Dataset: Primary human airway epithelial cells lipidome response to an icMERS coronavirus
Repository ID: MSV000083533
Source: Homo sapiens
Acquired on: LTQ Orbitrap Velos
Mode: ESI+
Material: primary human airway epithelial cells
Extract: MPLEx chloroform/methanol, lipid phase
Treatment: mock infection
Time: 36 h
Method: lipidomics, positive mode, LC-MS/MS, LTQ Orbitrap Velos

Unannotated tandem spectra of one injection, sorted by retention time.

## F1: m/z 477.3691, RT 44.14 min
ProductMz	459.4657	460.4219	458.6608	421.2542	417.4200	419.4305	441.5430	403.3118	401.3318	300.3629	373.2667	314.1681	211.1470	151.1399
relative abundance	999	448	164	139	94	93	87	60	50	49	48	45	40	40

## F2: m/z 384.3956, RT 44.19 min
ProductMz	323.3312	327.3433	366.3778	91.0318	109.1203	119.8354	203.0196	115.8872	159.1120	248.2833
relative abundance	999	83	75	49	48	48	43	42	41	41

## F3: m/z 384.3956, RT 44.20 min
ProductMz	323.3569	366.3907	367.4011	324.2896	296.3160
relative abundance	999	237	163	51	35

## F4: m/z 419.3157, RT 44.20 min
ProductMz	275.1024	127.0621	293.1428	149.0019	273.9390	401.3034
relative abundance	999	341	210	125	45	32

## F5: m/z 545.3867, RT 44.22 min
ProductMz	527.5238	489.3461	526.7582	528.4731	487.3896	500.4040	415.3516	471.4393	510.4489	485.4421	509.4549	417.4424	488.5516	413.8376
relative abundance	999	264	245	212	164	145	138	131	121	109	100	68	65	57

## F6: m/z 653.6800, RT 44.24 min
ProductMz	327.3791	328.4039	326.3912	635.5248	636.3851	611.0249
relative abundance	999	533	512	91	65	48

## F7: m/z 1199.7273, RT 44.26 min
ProductMz	336.0665	886.6134	337.0699	885.6109	338.0717	1181.6918	132.9874	884.6075	226.0693
relative abundance	999	481	405	186	162	92	66	55	36

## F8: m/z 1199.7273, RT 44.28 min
ProductMz	1181.8619	886.7211	885.7892	336.0533	884.7819
relative abundance	999	328	114	46	39

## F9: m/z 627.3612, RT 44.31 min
ProductMz	505.3153	429.2494	325.2392	221.0880	309.1647	609.6204	193.0621	297.1225	167.0999	351.2474	549.4503	504.4423	323.2346	311.2450
relative abundance	999	517	177	119	102	90	76	72	66	57	55	54	37	34

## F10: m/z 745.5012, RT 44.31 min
ProductMz	184.0734	117.0699	120.9662	185.0776	339.2890	405.1949	285.2442	340.2939	341.2928	463.2208	326.3488	481.0206	414.4665	153.1738
relative abundance	999	215	155	127	79	76	72	71	68	63	53	49	46	44

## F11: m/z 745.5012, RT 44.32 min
ProductMz	745.4917	604.6920	727.5690	460.3762	433.3862	406.3161	685.7262	461.2516	339.3591	184.0418	728.6761	432.3958	686.4933	435.2910
relative abundance	999	520	439	247	228	205	179	172	166	142	140	138	132	110

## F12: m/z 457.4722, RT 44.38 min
ProductMz	439.4037	359.2382	337.3763	401.2744	397.2726	440.4479	203.1117	360.2234	399.3491	229.1403	438.7868	373.4449	421.3866	247.1265
relative abundance	999	752	505	282	269	242	206	192	143	141	122	116	111	97

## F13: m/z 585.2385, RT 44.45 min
ProductMz	568.0375	211.1024	566.6993	339.9792	371.2184	527.4471
relative abundance	999	145	131	71	44	32

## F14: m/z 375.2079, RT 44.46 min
ProductMz	319.2217	357.3156	320.1661
relative abundance	999	106	36

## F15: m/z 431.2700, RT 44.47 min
ProductMz	375.2082	98.9843	431.2718	319.1456	208.9531	164.1070	210.9501	117.0699	165.1102	314.3412
relative abundance	999	352	166	144	123	83	62	35	34	30

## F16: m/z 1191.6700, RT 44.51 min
ProductMz	900.5815	542.3007	261.0284	1191.6736	321.0495	279.0392	380.2477	1147.6912	780.5314	1173.6562
relative abundance	999	898	427	373	197	160	66	43	42	36

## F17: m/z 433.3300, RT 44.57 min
ProductMz	98.9843	149.0235	210.9506	208.9532	377.2150	107.9058	137.1339	319.1272
relative abundance	999	535	282	221	179	51	48	48

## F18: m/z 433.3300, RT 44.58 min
ProductMz	293.2639	275.1784	415.4710	320.9860	289.1342	127.0354	307.2673	141.0515	377.3941	322.9570	85.1180	416.3054	397.3871	375.4160
relative abundance	999	944	873	828	760	622	604	587	521	485	461	350	202	158

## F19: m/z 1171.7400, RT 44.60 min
ProductMz	1111.8632	811.9535	1153.8685	815.6035	1099.0663	1010.6301	792.4742	855.0984	582.4797	765.7465	970.4630	1141.5933	971.5223	1113.6934
relative abundance	999	868	844	602	598	574	556	522	448	377	366	353	326	324

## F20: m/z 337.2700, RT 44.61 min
ProductMz	245.2523	319.3301	263.2765	165.1561	123.1447	95.1211	151.1383	175.2216	111.1398	301.3612	81.0671	235.2796	121.1577	161.0908
relative abundance	999	700	424	239	178	167	152	143	142	136	127	106	101	91

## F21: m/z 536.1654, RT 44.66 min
ProductMz	299.0621	281.0515	149.0451	415.0369	344.9768	167.0556	359.0291	221.0845	223.0637	341.0177	239.0951	225.0433	417.8574	355.0696
relative abundance	999	467	457	381	230	185	156	88	86	65	65	39	35	32

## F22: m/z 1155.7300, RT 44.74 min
ProductMz	1138.0378	1064.5319	1111.8207	719.6244	482.3032	940.3348	817.9636	808.9221	1122.8639	435.9264	972.9845	1035.7393	1069.5446	914.2275
relative abundance	999	702	660	609	513	496	481	470	447	444	382	322	292	288

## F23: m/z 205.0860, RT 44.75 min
ProductMz	149.0323	187.2274	159.0603	124.9020	162.1732	161.1996	135.1299	203.1034	201.0135	163.9898	130.0725
relative abundance	999	838	230	177	129	121	106	93	88	74	42

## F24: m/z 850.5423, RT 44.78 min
ProductMz	728.5803	763.5592	765.6078	730.5922	402.3064	401.3413	608.4390	610.4638	832.8076	791.7125	400.3492	399.2260	522.4604	521.4692
relative abundance	999	952	949	834	724	713	694	676	500	430	424	417	414	353

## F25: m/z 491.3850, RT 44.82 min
ProductMz	473.4543	474.2541	435.3677	433.4616	431.4708	455.4954	434.4782	403.3319	482.9561	417.4844	463.4759	265.2678	472.2118	123.1350
relative abundance	999	161	150	124	116	104	96	69	56	53	46	45	37	34

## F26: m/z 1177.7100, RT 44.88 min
ProductMz	886.6141	885.6120	884.6094	1133.7208	1177.7096
relative abundance	999	416	143	95	75

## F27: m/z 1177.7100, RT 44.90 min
ProductMz	886.6978	885.7289	884.7073	1159.8059	887.3876
relative abundance	999	452	164	64	50

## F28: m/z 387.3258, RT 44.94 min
ProductMz	201.1053	369.3706	217.1805	243.1965	219.1603	370.2704	345.3118	331.2362	149.0522	233.2401	267.3211	173.1057	261.1627	255.1463
relative abundance	999	559	289	199	148	143	122	117	80	68	68	68	61	58

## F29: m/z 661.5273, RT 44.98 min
ProductMz	184.0110	643.6242	661.5268
relative abundance	999	152	140

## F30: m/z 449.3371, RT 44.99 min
ProductMz	431.4387	389.4233	391.4043	393.3578	432.4744	405.3727	407.4590	433.3174	361.4197	179.1643	123.1568	109.1360	151.1781	323.3857
relative abundance	999	135	134	102	92	55	54	53	48	46	41	39	38	38

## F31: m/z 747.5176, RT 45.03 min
ProductMz	184.0733	185.0771	463.2194
relative abundance	999	111	60

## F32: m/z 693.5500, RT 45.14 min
ProductMz	184.0852	635.5122	675.6003	637.4419	665.5500	185.0704	676.5894
relative abundance	999	282	180	110	94	40	33

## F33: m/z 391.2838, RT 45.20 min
ProductMz	279.1313	148.9819	113.0508	261.0968	166.9482	71.0791	373.3888	335.2448	260.1603	345.3507
relative abundance	999	818	287	192	163	125	109	64	44	36

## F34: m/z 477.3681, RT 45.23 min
ProductMz	459.4401	460.3906	220.9689	417.3404	441.4672	419.4161	403.3604	421.3436	393.2649	433.5048	418.4977	329.2131	431.5286	461.3131
relative abundance	999	367	203	116	101	99	92	90	71	63	58	55	47	42

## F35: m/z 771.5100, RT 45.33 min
ProductMz	120.9662	340.2931	312.2617	432.2206	311.2581	460.2523	339.2897	341.2958	461.2548	433.2227	184.0734	313.2646	431.2173	459.2481
relative abundance	999	726	639	584	563	527	490	456	419	393	351	343	341	310

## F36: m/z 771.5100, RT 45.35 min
ProductMz	753.5782	460.2794	432.2547	461.3004	433.2488	431.2707	459.2906	599.5513	673.6301	697.6021	340.3292	617.5757	713.6708	735.5477
relative abundance	999	892	837	631	572	571	526	404	137	71	66	66	62	62

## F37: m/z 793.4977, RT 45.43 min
ProductMz	793.4879	457.2328	120.9662	337.2738	339.2897	429.2015	455.2168	365.3052	309.2426	335.2583	359.2562	459.2486	485.2645	184.0737
relative abundance	999	697	632	592	282	279	270	252	242	177	167	155	150	145

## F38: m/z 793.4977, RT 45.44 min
ProductMz	457.2659	455.2250	775.5956	429.2151	485.2919	459.2895	483.3177	431.2657	759.7295	437.3435	359.3653	436.1692	184.0457
relative abundance	999	510	458	424	308	285	239	142	60	34	34	33	31

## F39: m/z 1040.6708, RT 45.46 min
ProductMz	554.6112	878.6940	1022.8297	716.7350	536.6127	725.8795	1023.6538	791.6996	984.4860	850.7439	284.2430	1002.6554	680.4388	766.5901
relative abundance	999	660	447	291	130	71	68	67	66	64	55	54	53	49

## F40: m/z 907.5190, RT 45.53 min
ProductMz	889.6310	890.5948	847.6112	871.4346	430.1791	429.1187	647.6414	822.1925	545.4529	579.0776	355.1637	646.7738	809.6951	795.7306
relative abundance	999	547	292	228	215	185	175	160	157	149	142	124	121	115

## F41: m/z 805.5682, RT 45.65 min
ProductMz	481.3349	469.3781	787.6560	445.3057	457.3944	620.6718	283.1316	497.4179	495.4584	429.2948	467.3846	482.2068	523.5973	731.5698
relative abundance	999	507	419	374	206	126	116	78	69	63	59	47	46	41

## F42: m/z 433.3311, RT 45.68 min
ProductMz	289.0349	275.1356	141.0363	127.0481	85.0882	293.1596	307.1537	320.9579	99.1386	415.4109	322.9571	149.0640	377.3576	335.3443
relative abundance	999	917	726	645	398	346	255	233	214	202	145	91	68	61

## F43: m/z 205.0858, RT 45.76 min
ProductMz	149.1286	188.2079	109.0990	163.1793	199.0253	123.1491	147.1034	131.1469	50.9985	130.1171	120.8789	201.9606	120.0768	201.2209
relative abundance	999	380	274	237	145	124	112	96	62	61	56	56	53	40

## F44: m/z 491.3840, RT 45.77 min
ProductMz	473.4605	431.5047	435.3568	433.4906	474.3445	455.4287	417.4252	403.2712	235.1203	445.4830	482.9323	123.0444	443.4476	463.5008
relative abundance	999	184	113	106	105	105	95	73	72	70	67	45	44	42

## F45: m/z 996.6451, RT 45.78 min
ProductMz	978.6949	492.5577	791.6516	834.7673	877.6620	960.6708	914.9586	970.6018	936.6272	979.8639	792.8982	510.5465	688.7388	910.8323
relative abundance	999	375	147	141	87	71	64	64	62	62	62	52	51	48

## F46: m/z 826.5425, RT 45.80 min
ProductMz	808.6189	767.5839	739.6290	314.3665	641.5247	809.5663	485.2625	741.6171	766.9065	711.7103	750.7705	473.2706	765.7878	224.0595
relative abundance	999	702	645	557	540	453	402	326	262	244	212	211	180	178

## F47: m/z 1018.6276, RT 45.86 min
ProductMz	856.7073	857.7024
relative abundance	999	574

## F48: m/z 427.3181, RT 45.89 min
ProductMz	307.3236	217.1199	269.2442	409.2479	315.3280	143.0527	287.1796	371.3744	410.3954	129.0316	185.1406	367.3780	391.4459	349.3049
relative abundance	999	311	306	263	125	96	68	62	61	51	45	38	36	34

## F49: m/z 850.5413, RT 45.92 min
ProductMz	832.6829	728.5386	763.6505	792.7249	610.1996	401.2785	730.3246	402.2820	522.4079	727.4583	833.8113	626.4474	339.3825	735.9507
relative abundance	999	977	961	935	560	443	397	392	380	350	339	270	223	212

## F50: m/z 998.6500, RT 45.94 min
ProductMz	980.7870	878.6498	836.6438	857.3479	962.6694	938.6478	940.8090	492.6652	493.8828	674.6450	839.9518	913.5918	804.6964	981.9606
relative abundance	999	207	173	161	144	134	130	122	118	111	88	83	82	79

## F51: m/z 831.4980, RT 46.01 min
ProductMz	282.9740	549.5172	571.5328	589.6423
relative abundance	999	374	345	60

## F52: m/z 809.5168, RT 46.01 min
ProductMz	184.0731	146.9815	626.5194	445.1672	483.2155	455.1842	473.1980	604.5410	501.2281	122.9177	615.8967	585.9189	135.1403	422.7033
relative abundance	999	749	601	333	285	253	213	194	128	122	120	117	114	114

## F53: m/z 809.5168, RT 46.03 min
ProductMz	750.5992	791.5889	473.2572	453.1908	471.2694	445.2286	749.6421	626.5964	501.3293	499.3590	481.2765	483.3389	735.5033	792.6561
relative abundance	999	655	326	271	265	244	234	214	188	181	120	96	90	72

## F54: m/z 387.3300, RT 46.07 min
ProductMz	267.2483	369.3829	249.2549	217.1490	233.2919	331.2583	111.1286	201.2332	151.1785	165.2141	120.1542	327.2551
relative abundance	999	435	192	186	79	76	66	57	42	41	40	30

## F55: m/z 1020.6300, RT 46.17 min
ProductMz	858.7452	857.7397	859.7731	856.7677
relative abundance	999	855	224	172

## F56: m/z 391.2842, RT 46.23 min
ProductMz	279.1207	148.9773	113.0297	261.1029	166.9472	373.3516	251.1216
relative abundance	999	879	354	201	188	149	33

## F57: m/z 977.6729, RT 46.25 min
ProductMz	264.2690	265.2723	282.2796	252.2688	493.4815	492.4779	283.2827	477.4864	475.4712	253.2723	476.4830	236.2374	474.4677	97.0286
relative abundance	999	455	135	113	109	87	64	59	51	50	48	43	40	35

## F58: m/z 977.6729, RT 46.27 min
ProductMz	492.5541	264.2538	493.5440	474.5339	817.6978	816.6967	475.5332	265.2373	654.6158	655.6088	476.5201	477.5269	282.2404
relative abundance	999	708	603	590	451	383	381	211	159	131	95	51	36

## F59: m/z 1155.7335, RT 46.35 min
ProductMz	1137.8685	817.6766	1070.6567	841.7809	963.2151	485.3575	1093.8347	628.4335	521.3512	967.8302	1034.8096	622.6156	729.4406	1120.0897
relative abundance	999	498	323	268	235	227	218	213	213	207	191	180	171	170

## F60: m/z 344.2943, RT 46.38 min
ProductMz	254.2979	327.3045	326.3452	255.2387
relative abundance	999	364	230	36

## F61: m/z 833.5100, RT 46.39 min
ProductMz	283.0309	284.0501	573.6672	551.5931	285.0065	815.7378	550.6771	356.2225	549.5245	355.1588	572.6202	591.6317	816.5789	648.7404
relative abundance	999	451	448	373	271	171	134	120	98	92	75	73	66	66

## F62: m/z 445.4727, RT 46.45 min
ProductMz	132.1385	314.3421	387.3756
relative abundance	999	347	131

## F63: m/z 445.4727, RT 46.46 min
ProductMz	314.3610	132.1123	387.4318	429.0572	427.3761	307.1994
relative abundance	999	756	741	187	115	41

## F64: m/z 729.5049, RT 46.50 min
ProductMz	184.0733	339.2895	117.0699	155.0103	185.0771	340.2938	311.2588	237.2181	295.8711
relative abundance	999	250	200	189	144	114	66	37	33

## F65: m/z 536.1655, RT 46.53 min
ProductMz	299.0620	281.0514	149.0450	415.0368	344.9765	167.0555	359.0285	223.0638	221.0844	239.0948	341.0182	225.0431	326.9656	503.1071
relative abundance	999	447	446	442	189	165	149	100	92	65	60	40	33	30

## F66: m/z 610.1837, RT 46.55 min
ProductMz	355.0702	285.0099	299.0620	221.0845	239.0951	149.0450	281.0515	415.0369	400.9851	418.9956	167.0556	344.9770
relative abundance	999	263	225	221	171	149	113	106	90	88	57	50

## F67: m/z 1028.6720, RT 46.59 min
ProductMz	542.6519	866.8033	704.6130	1010.8906	524.7242	1014.8909	985.7856	1020.8174	779.6348	853.6467	852.7783	887.0240	426.0266	776.7468
relative abundance	999	299	226	199	196	67	60	53	50	42	42	38	36	35

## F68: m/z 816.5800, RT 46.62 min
ProductMz	264.2687	184.0734	252.2688	282.2790	185.0772	492.4772	236.2371	476.4811	631.5622	474.4641
relative abundance	999	827	138	107	85	79	55	52	35	32

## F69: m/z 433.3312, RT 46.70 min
ProductMz	289.0492	275.0497	415.4003	141.0763	127.0766	85.0755	293.1877	307.2647	320.9719	322.8775	99.0622	148.8915	195.0748	416.2989
relative abundance	999	950	591	588	547	363	273	260	195	129	122	119	93	76

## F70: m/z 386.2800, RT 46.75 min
ProductMz	386.2846	386.3985	385.3601	386.2043	386.1354	386.1591	386.4571	386.1825	386.0666
relative abundance	999	79	42	8	7	7	6	6	5

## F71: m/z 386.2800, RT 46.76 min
ProductMz	368.3617	367.3920	324.3625	369.2517	325.3811	340.3710	339.3979	326.3826	351.2093	240.2439
relative abundance	999	649	281	242	150	102	88	86	80	74

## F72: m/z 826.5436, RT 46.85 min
ProductMz	808.6505	711.7909	809.5087	637.9349	739.8179	767.7900	791.8330	758.1207	513.6080	609.8717	654.6145	790.7898	641.5182	664.5116
relative abundance	999	278	261	240	237	217	182	181	163	163	142	133	131	125

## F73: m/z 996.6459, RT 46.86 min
ProductMz	978.7592	492.5137	979.6403	792.5607	915.1099	911.8093	816.7656	952.7872	902.8929	936.6326	654.7313	510.8224	603.4451	672.6098
relative abundance	999	898	272	243	212	182	167	152	144	141	139	138	108	105

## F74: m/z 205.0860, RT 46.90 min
ProductMz	149.1043	187.1569	163.0788	145.1463	121.1197	109.1048	164.0720	117.0667	147.0614	141.1109	188.9664	159.1512	202.1378	161.2032
relative abundance	999	532	330	167	146	137	133	123	117	94	92	74	66	56

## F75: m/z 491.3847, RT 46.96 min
ProductMz	473.4166	431.4550	474.4449	455.4480	483.1254	433.5187	445.5006	417.4625	123.0696	403.3035	447.4413	461.4921	435.3951	335.4036
relative abundance	999	125	124	99	93	69	66	58	51	50	44	41	37	34

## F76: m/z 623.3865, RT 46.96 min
ProductMz	511.2615	455.1985	567.3239	399.1365
relative abundance	999	597	256	82

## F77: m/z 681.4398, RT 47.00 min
ProductMz	184.0735	185.0766	669.4657	91.0545	259.8146	123.0815	436.0363	227.9084	456.2885
relative abundance	999	130	39	39	34	34	34	32	32

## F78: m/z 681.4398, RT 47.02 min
ProductMz	663.5840	623.5775	184.0618	621.6618	625.6064	662.8162	664.6350	342.1087	624.5676	561.5675	605.5815	443.3496	550.6395	551.3693
relative abundance	999	435	380	253	239	222	152	149	131	124	124	122	122	121

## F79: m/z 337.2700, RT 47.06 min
ProductMz	245.2657	319.3549	109.1454	81.0283	149.1615	165.1872	121.0933	97.0890	123.0778	161.1693	137.1049	175.2010	133.1368	151.1147
relative abundance	999	764	319	236	219	218	215	204	199	180	179	156	145	141

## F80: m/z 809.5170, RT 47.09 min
ProductMz	750.6803	497.2751	791.6876	626.7100	449.2182	479.3321	749.6508	445.2959	471.3550	484.3338	483.4238	501.3119	473.3500	499.3368
relative abundance	999	798	716	270	228	209	190	156	155	144	139	131	114	105

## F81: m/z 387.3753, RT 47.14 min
ProductMz	387.3758	387.2843	387.4579	387.2044	387.2281	387.1816
relative abundance	999	48	7	6	6	5

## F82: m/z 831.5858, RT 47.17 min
ProductMz	282.9933	571.5323	549.6299	813.7041	495.3733	589.5894	493.4396	481.3752
relative abundance	999	430	306	110	58	47	45	34

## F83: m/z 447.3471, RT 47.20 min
ProductMz	307.2108	389.4240	289.1104	141.0744	429.4560	388.4542	85.0709	431.2013	167.0102	149.0634	315.3756	430.3771	133.0882	390.2064
relative abundance	999	727	538	525	247	196	159	147	76	68	68	63	59	46

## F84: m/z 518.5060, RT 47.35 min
ProductMz	132.1038	500.6066
relative abundance	999	80

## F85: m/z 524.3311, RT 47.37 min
ProductMz	506.5762	429.2462	268.1617	221.1056	505.5603	507.4772	167.1212	311.1470	300.3039	207.1426	235.1949	233.1445	117.0131	325.3241
relative abundance	999	961	563	377	320	236	144	140	130	124	121	103	83	75

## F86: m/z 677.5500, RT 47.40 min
ProductMz	184.0735	185.0771	186.0777
relative abundance	999	258	113

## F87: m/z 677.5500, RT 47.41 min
ProductMz	184.1039	185.0947	659.6542	186.0611
relative abundance	999	319	196	115

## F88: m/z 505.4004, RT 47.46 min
ProductMz	487.5142	118.1181	119.1537	488.4204	445.4645	469.4860	393.4182	496.8324	431.4682	461.3889	281.1099	407.4699
relative abundance	999	875	273	85	52	49	47	46	45	39	36	32

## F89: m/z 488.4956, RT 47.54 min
ProductMz	387.4157	470.4663
relative abundance	999	46

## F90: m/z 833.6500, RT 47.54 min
ProductMz	283.0193	184.0734	284.0222	285.0242	551.4941	759.4199	355.0689	356.0694	299.0617	550.4895	549.4934	185.0778	573.4789	155.0794
relative abundance	999	453	365	195	194	147	137	135	96	74	66	64	60	54

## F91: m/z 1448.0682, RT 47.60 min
ProductMz	1430.4252	1364.9434	1289.0409	757.8245	1313.0762	660.4541	630.4929	875.8345	883.6583	1044.0992	1361.2167	1346.1320	1321.8027	622.8467
relative abundance	999	649	578	492	484	469	453	413	384	349	333	314	291	282
